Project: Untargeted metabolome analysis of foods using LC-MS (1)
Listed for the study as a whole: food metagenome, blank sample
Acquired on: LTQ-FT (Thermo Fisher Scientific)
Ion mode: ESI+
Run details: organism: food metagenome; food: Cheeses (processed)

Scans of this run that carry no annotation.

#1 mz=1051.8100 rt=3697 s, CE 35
> [471.7939,24.7]
> [475.4578,48.3]
> [576.6777,95.0]
> [732.3568,17.7]
> [782.4542,10.3]
> [788.4692,37.6]
> [937.2830,85.4]
> [953.6942,68.6]
> [980.6528,100.0]
> [1015.8357,67.4]

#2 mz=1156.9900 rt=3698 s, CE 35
> [458.5036,18.2]
> [548.1835,50.5]
> [682.4879,61.0]
> [776.2097,22.3]
> [898.4589,47.7]
> [931.1926,22.9]
> [942.4548,34.6]
> [960.3741,22.7]
> [1007.7244,84.7]
> [1009.4666,26.2]
> [1129.7283,31.0]
> [1134.5060,100.0]
> [1138.2026,48.8]
> [1139.5763,58.0]

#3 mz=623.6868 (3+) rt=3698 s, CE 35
> [518.8794,3.1]
> [532.8065,6.1]
> [541.4417,5.8]
> [567.2095,3.9]
> [568.6299,25.9]
> [577.7155,5.0]
> [717.8718,4.7]
> [767.4014,5.7]
> [774.6071,5.4]
> [838.6755,6.4]
> [843.7630,3.5]
> [852.4141,100.0]
> [853.1074,4.8]
> [907.3384,3.0]

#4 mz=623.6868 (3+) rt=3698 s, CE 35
> [511.9887,2.8]
> [541.5217,4.0]
> [567.1422,6.7]
> [568.6639,26.9]
> [605.8838,2.2]
> [606.6249,3.3]
> [717.9907,6.0]
> [767.6286,7.6]
> [769.1535,2.1]
> [774.4141,7.5]
> [850.0768,5.3]
> [852.6691,100.0]
> [1837.3029,5.6]
> [1845.6995,2.2]

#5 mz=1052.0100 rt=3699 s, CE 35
> [889.1444,93.0]
> [968.4808,90.1]
> [1032.9658,100.0]

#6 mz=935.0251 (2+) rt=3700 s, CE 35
> [662.7311,3.1]
> [787.9141,3.7]
> [839.2508,2.6]
> [844.2017,5.2]
> [852.5898,16.7]
> [853.3131,11.7]
> [904.7033,2.6]
> [1547.9312,7.0]
> [1724.5007,2.1]
> [1730.5564,17.5]
> [1805.4913,3.4]
> [1832.0814,25.3]
> [1856.8064,2.7]
> [1865.0350,100.0]

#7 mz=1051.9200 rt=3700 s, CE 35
> [307.1934,9.6]
> [531.6857,60.7]
> [547.9739,13.6]
> [570.8817,41.5]
> [639.8878,22.9]
> [731.1469,49.1]
> [853.5210,48.9]
> [870.4895,27.3]
> [935.7584,22.8]
> [949.4902,100.0]
> [1023.0718,37.8]
> [1033.3561,9.7]
> [1035.7134,21.3]

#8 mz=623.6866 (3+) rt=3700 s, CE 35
> [322.1551,3.7]
> [512.0334,7.1]
> [533.0536,3.1]
> [541.2922,3.5]
> [568.7646,33.7]
> [606.1625,2.8]
> [614.6826,3.4]
> [767.4547,5.3]
> [769.9491,4.1]
> [796.0670,3.7]
> [838.9395,3.3]
> [849.8620,4.4]
> [852.6524,100.0]
> [853.5923,2.7]

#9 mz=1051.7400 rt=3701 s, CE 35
> [493.0385,7.6]
> [510.3149,44.6]
> [562.5200,14.9]
> [841.9369,19.5]
> [856.4169,24.8]
> [857.1554,100.0]
> [884.0874,10.2]
> [976.5033,12.7]
> [1021.4888,38.5]
> [1035.6501,34.9]
> [1038.3279,14.9]
> [1040.1328,65.9]

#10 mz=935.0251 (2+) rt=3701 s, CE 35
> [441.3229,9.0]
> [787.8217,13.3]
> [796.1386,31.6]
> [838.7178,15.0]
> [849.9461,28.0]
> [852.4905,100.0]
> [909.1931,10.5]
> [1003.8472,8.6]
> [1547.4716,11.8]
> [1767.2366,11.2]
> [1816.8069,13.5]
> [1849.7365,14.1]
> [1850.7328,26.3]
> [1852.9493,25.4]

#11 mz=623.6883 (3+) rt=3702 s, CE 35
> [435.7380,3.6]
> [511.9291,6.2]
> [541.5378,3.9]
> [568.8235,21.5]
> [717.8439,6.2]
> [794.7592,7.4]
> [850.1651,5.5]
> [852.6140,100.0]
> [862.9570,5.8]
> [905.6880,5.4]
> [1812.4362,11.3]
> [1814.2172,4.6]
> [1828.6578,6.0]
> [1856.7335,24.0]

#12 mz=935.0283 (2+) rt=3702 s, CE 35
> [435.6287,11.2]
> [796.2978,29.7]
> [818.7925,10.1]
> [838.1945,28.6]
> [852.4963,80.9]
> [917.6392,13.9]
> [1133.8916,11.2]
> [1135.5209,8.0]
> [1245.8950,11.9]
> [1818.9397,7.8]
> [1846.2203,27.2]
> [1855.3029,46.9]
> [1858.8802,100.0]
> [1861.4177,23.5]

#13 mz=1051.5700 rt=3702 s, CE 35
> [539.4142,6.8]
> [655.3838,48.5]
> [682.3407,20.7]
> [928.7394,100.0]
> [937.2231,42.6]
> [971.1199,13.5]
> [1005.0709,86.3]
> [1019.0059,95.7]

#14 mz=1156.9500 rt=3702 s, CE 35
> [481.8690,67.5]
> [502.9868,29.4]
> [682.2626,31.8]
> [717.0046,100.0]
> [773.2365,74.1]
> [960.0627,14.2]
> [977.6447,35.1]
> [1007.5315,76.9]
> [1057.5986,8.9]

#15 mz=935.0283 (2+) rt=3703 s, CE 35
> [767.5905,10.4]
> [795.9691,20.3]
> [796.7303,4.5]
> [838.7401,17.8]
> [843.8469,7.5]
> [844.6837,2.8]
> [850.0521,5.1]
> [850.6940,5.2]
> [852.6214,100.0]
> [1547.7646,9.0]
> [1548.7701,7.4]
> [1835.9557,4.7]
> [1858.9921,4.0]
> [1861.2411,3.5]

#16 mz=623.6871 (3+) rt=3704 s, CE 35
> [322.3392,7.0]
> [511.7606,4.9]
> [532.8843,4.3]
> [541.3496,7.5]
> [567.1022,7.0]
> [568.6483,32.5]
> [577.6406,4.0]
> [605.5324,5.2]
> [717.9850,3.6]
> [767.4084,7.4]
> [838.3200,4.2]
> [852.4560,100.0]
> [853.1160,6.1]
> [1853.6012,4.0]

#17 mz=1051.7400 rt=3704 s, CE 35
> [807.4749,12.7]
> [826.7479,17.8]
> [876.5646,13.5]
> [880.6040,26.2]
> [918.6154,23.8]
> [929.1522,46.1]
> [972.8345,24.0]
> [1003.8350,23.1]
> [1007.3735,75.5]
> [1009.6047,18.2]
> [1025.7933,100.0]
> [1027.2407,33.3]
> [1034.4299,13.7]
> [1037.2206,24.6]

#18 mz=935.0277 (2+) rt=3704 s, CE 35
> [280.0401,3.7]
> [662.4425,4.6]
> [681.7809,3.4]
> [767.5598,6.3]
> [795.9667,9.5]
> [838.5955,6.0]
> [843.5927,4.2]
> [849.9619,6.0]
> [851.8714,14.7]
> [852.5881,100.0]
> [877.2231,5.7]
> [1019.3989,3.7]
> [1547.5780,6.5]
> [1824.2777,7.1]

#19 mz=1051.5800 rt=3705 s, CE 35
> [529.4132,11.0]
> [633.5204,58.1]
> [663.4617,15.5]
> [692.6568,10.0]
> [741.2161,58.7]
> [888.7927,63.9]
> [983.5847,45.4]
> [997.4998,100.0]
> [998.5839,14.7]
> [1005.1223,10.6]
> [1015.5634,41.6]
> [1034.8875,71.2]

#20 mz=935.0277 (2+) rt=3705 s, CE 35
> [767.6167,7.3]
> [795.9184,12.1]
> [796.5209,8.5]
> [838.4069,9.8]
> [839.0731,5.3]
> [843.6518,8.3]
> [852.6394,100.0]
> [924.1375,5.6]
> [1207.4729,5.2]
> [1434.9519,5.6]
> [1547.7704,6.1]
> [1717.5359,5.2]
> [1809.9618,18.8]
> [1833.1199,30.9]

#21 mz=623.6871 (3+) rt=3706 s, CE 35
> [435.4988,5.8]
> [512.0046,7.0]
> [532.4250,6.5]
> [541.3077,11.7]
> [567.1039,7.6]
> [568.6772,39.4]
> [606.3224,11.7]
> [717.8648,8.0]
> [763.6878,7.9]
> [767.4438,7.2]
> [774.2696,6.8]
> [850.0442,6.8]
> [852.4632,100.0]
> [1847.8322,8.9]

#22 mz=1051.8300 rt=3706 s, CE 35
> [325.9613,15.7]
> [379.7095,11.4]
> [530.3835,49.2]
> [604.8246,4.8]
> [932.5050,15.3]
> [941.2910,46.9]
> [1007.5522,27.0]
> [1023.4314,100.0]
> [1027.3062,6.4]

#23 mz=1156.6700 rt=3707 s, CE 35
> [524.1559,18.1]
> [583.8302,74.1]
> [672.4076,43.6]
> [682.2812,97.0]
> [783.4921,53.7]
> [839.2161,74.0]
> [923.5686,39.9]
> [979.3738,32.3]
> [1007.7814,55.3]
> [1030.6256,28.0]
> [1066.6257,83.0]
> [1068.9479,40.0]
> [1112.6270,71.8]
> [1147.1791,100.0]

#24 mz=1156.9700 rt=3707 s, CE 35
> [682.4915,12.6]
> [936.2191,16.0]
> [1007.3519,83.8]
> [1133.7058,100.0]
> [1143.3340,59.0]

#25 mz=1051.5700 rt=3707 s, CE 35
> [340.2651,29.0]
> [409.1943,30.9]
> [671.8777,28.3]
> [757.1558,28.0]
> [887.5438,30.0]
> [907.1235,43.9]
> [952.9221,33.5]
> [957.8464,37.9]
> [973.3279,22.9]
> [1001.5490,32.1]
> [1006.7559,35.2]
> [1029.2804,100.0]
> [1031.8064,31.6]
> [1037.4580,60.7]

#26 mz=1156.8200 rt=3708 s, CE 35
> [654.4379,67.4]
> [682.5234,76.5]
> [692.3324,12.5]
> [742.7823,34.5]
> [868.3596,66.3]
> [1007.7509,29.4]
> [1028.8027,69.1]
> [1057.5127,14.0]
> [1067.9720,29.1]
> [1078.9841,15.3]
> [1119.8065,44.1]
> [1127.4993,100.0]
> [1139.4507,18.9]
> [1145.0233,22.3]

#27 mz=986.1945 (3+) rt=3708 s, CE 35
> [1121.6719,8.3]
> [1259.3176,6.4]
> [1850.9519,5.6]
> [1857.7728,6.9]
> [1939.0667,10.2]
> [1948.2753,7.5]
> [1950.3318,32.6]
> [1966.7423,60.7]
> [1967.7751,12.6]
> [1977.9847,45.8]
> [1980.1061,8.5]
> [1990.7717,45.2]
> [1991.5638,100.0]
> [1998.5452,5.7]

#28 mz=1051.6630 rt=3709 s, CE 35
> [659.0887,7.5]
> [726.4263,16.7]
> [918.5199,100.0]
> [1035.6681,17.0]

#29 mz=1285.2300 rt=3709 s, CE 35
> [761.2240,20.1]
> [822.4703,14.1]
> [881.4120,26.5]
> [997.9839,15.0]
> [1003.3744,100.0]
> [1012.9635,25.0]
> [1134.2549,27.3]
> [1151.8645,37.6]
> [1186.6329,20.3]
> [1195.4758,34.9]
> [1238.5092,38.0]
> [1242.4695,29.0]
> [1269.5513,18.6]
> [1273.5837,37.4]

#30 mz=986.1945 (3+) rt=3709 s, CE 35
> [1863.0276,14.7]
> [1883.2903,15.8]
> [1912.1414,33.7]
> [1914.2845,46.5]
> [1939.4207,71.3]
> [1952.9618,100.0]
> [1960.3088,16.1]
> [1961.7203,58.9]
> [1974.3254,12.9]
> [1977.8754,24.4]
> [1984.2377,46.3]
> [1986.3265,11.7]
> [1991.8488,11.9]
> [1999.4552,13.0]
